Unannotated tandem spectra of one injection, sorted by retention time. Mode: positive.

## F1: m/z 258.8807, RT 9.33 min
{"m_z": [87.976, 90.977, 108.982, 151.149, 175.101, 189.089, 257.163], "h": [6, 100, 2, 3, 2, 3, 4]}

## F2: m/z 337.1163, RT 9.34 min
{"m_z": [80.952, 126.971, 128.108, 200.972, 219.133, 225.010, 268.994, 271.017, 297.005, 321.312], "h": [65, 53, 100, 76, 71, 47, 74, 59, 71, 53]}

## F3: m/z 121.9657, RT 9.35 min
{"m_z": [80.939, 121.965], "h": [8, 100]}

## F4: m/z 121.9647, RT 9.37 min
{"m_z": [110.941, 121.967], "h": [8, 100]}

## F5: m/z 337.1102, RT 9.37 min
{"m_z": [80.943, 168.986, 169.028, 200.952, 225.217, 250.115, 268.998, 291.130, 321.320, 337.105], "h": [5, 5, 6, 6, 5, 5, 5, 5, 5, 100]}

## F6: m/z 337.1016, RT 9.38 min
{"m_z": [132.987, 135.115, 137.057, 169.002, 169.036, 184.882, 198.960, 288.824, 335.220, 337.106], "h": [5, 3, 4, 3, 8, 4, 4, 4, 6, 100]}

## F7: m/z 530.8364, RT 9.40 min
{"m_z": [90.976, 158.965, 190.904, 190.930, 191.905, 208.910, 226.949, 294.942, 296.902, 362.928], "h": [34, 33, 10, 6, 10, 10, 100, 7, 6, 12]}

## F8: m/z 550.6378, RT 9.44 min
{"m_z": [82.943, 90.977, 107.968, 148.939, 216.922, 226.952, 243.943, 298.345, 548.155, 550.631], "h": [2, 3, 2, 2, 5, 4, 2, 10, 2, 100]}

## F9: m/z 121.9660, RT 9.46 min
{"m_z": [121.136, 121.936, 121.966, 122.083, 122.099], "h": [12, 7, 100, 9, 7]}

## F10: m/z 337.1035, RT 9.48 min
{"m_z": [80.949, 121.006, 228.986, 277.251, 279.121, 295.072, 305.974, 335.172, 335.203, 337.108], "h": [4, 4, 5, 4, 4, 4, 5, 7, 5, 100]}

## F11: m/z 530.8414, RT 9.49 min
{"m_z": [90.976, 94.875, 105.008, 158.967, 190.906, 191.905, 226.952, 251.066, 252.875, 294.946], "h": [15, 5, 5, 23, 11, 6, 100, 4, 7, 4]}

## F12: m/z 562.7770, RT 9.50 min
{"m_z": [90.977, 158.966, 184.888, 200.953, 226.951, 282.275, 362.923, 559.517, 560.387, 560.523], "h": [29, 98, 14, 24, 100, 20, 15, 41, 19, 26]}

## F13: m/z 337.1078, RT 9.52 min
{"m_z": [198.987, 200.958, 203.074, 214.083, 229.045, 251.020, 261.104, 270.968, 335.225, 337.105], "h": [2, 3, 2, 3, 3, 3, 3, 3, 3, 100]}

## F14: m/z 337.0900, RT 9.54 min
{"m_z": [162.996, 169.032, 208.958, 222.907, 268.992, 276.143, 277.037, 294.996, 296.955, 335.200], "h": [86, 81, 67, 56, 58, 83, 100, 92, 56, 67]}

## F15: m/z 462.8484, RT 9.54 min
{"m_z": [82.947, 90.977, 158.964, 173.018, 184.893, 226.950, 227.956, 258.984, 294.930, 461.316], "h": [5, 59, 48, 5, 7, 100, 6, 9, 8, 6]}

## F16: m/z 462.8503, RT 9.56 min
{"m_z": [83.980, 90.977, 107.965, 132.987, 158.965, 184.890, 226.953, 227.952, 242.851, 420.789], "h": [6, 100, 8, 6, 59, 7, 99, 14, 5, 6]}

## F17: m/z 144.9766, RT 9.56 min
{"m_z": [121.966, 122.972, 123.967, 131.962], "h": [100, 3, 5, 15]}

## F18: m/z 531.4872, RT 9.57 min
{"m_z": [90.977, 158.966, 184.887, 226.951, 227.950, 362.923, 363.950, 529.276, 529.373, 531.483], "h": [24, 37, 6, 100, 6, 6, 8, 6, 6, 41]}

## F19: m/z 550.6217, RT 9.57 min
{"m_z": [80.947, 184.889, 226.953, 296.334, 298.348, 299.341, 383.165, 433.916, 509.718, 511.006], "h": [24, 26, 17, 22, 100, 13, 13, 15, 14, 15]}

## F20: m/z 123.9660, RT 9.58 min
{"m_z": [83.059, 100.032, 107.064], "h": [100, 71, 82]}

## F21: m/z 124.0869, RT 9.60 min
{"m_z": [83.059, 124.086], "h": [1, 100]}

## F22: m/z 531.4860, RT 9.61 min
{"m_z": [90.976, 158.963, 184.888, 192.905, 200.958, 226.951, 295.098, 352.797, 362.924, 531.484], "h": [9, 16, 4, 3, 3, 55, 3, 4, 4, 100]}

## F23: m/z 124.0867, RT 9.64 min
{"m_z": [83.061, 124.087], "h": [2, 100]}

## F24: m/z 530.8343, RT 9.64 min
{"m_z": [90.978, 158.964, 226.952, 227.951, 256.972, 326.890, 328.937, 352.804, 362.929, 486.909], "h": [10, 11, 100, 7, 3, 3, 3, 3, 3, 4]}

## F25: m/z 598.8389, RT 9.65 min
{"m_z": [90.976, 158.963, 200.952, 209.907, 226.952, 249.875, 294.933, 362.920, 430.908, 596.602], "h": [38, 11, 12, 9, 100, 9, 13, 24, 16, 9]}

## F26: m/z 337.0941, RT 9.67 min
{"m_z": [104.996, 125.030, 132.985, 151.990, 152.007, 169.034, 269.001, 275.959, 286.965, 296.160], "h": [95, 63, 84, 65, 81, 91, 100, 58, 74, 53]}

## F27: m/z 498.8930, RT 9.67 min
{"m_z": [82.960, 90.973, 158.964, 184.886, 226.885, 226.952, 252.875, 362.919, 431.077, 452.364], "h": [9, 14, 65, 11, 11, 100, 16, 15, 11, 9]}

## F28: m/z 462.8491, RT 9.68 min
{"m_z": [90.977, 118.991, 158.965, 188.981, 226.953, 227.953, 228.928, 258.144, 258.959, 294.940], "h": [44, 3, 54, 3, 100, 4, 3, 4, 4, 8]}

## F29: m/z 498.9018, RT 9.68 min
{"m_z": [90.977, 158.966, 184.887, 226.923, 226.954, 227.953, 228.972, 252.877, 270.314, 362.928], "h": [58, 30, 16, 15, 100, 12, 9, 15, 8, 26]}

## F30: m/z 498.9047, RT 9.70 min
{"m_z": [90.977, 101.073, 158.968, 184.887, 226.951, 294.937, 296.866, 326.881, 362.928, 497.015], "h": [25, 9, 33, 13, 100, 7, 7, 10, 28, 8]}

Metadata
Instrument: impact
Method: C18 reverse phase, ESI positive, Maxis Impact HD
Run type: standard
Data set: Malawi Legume Study
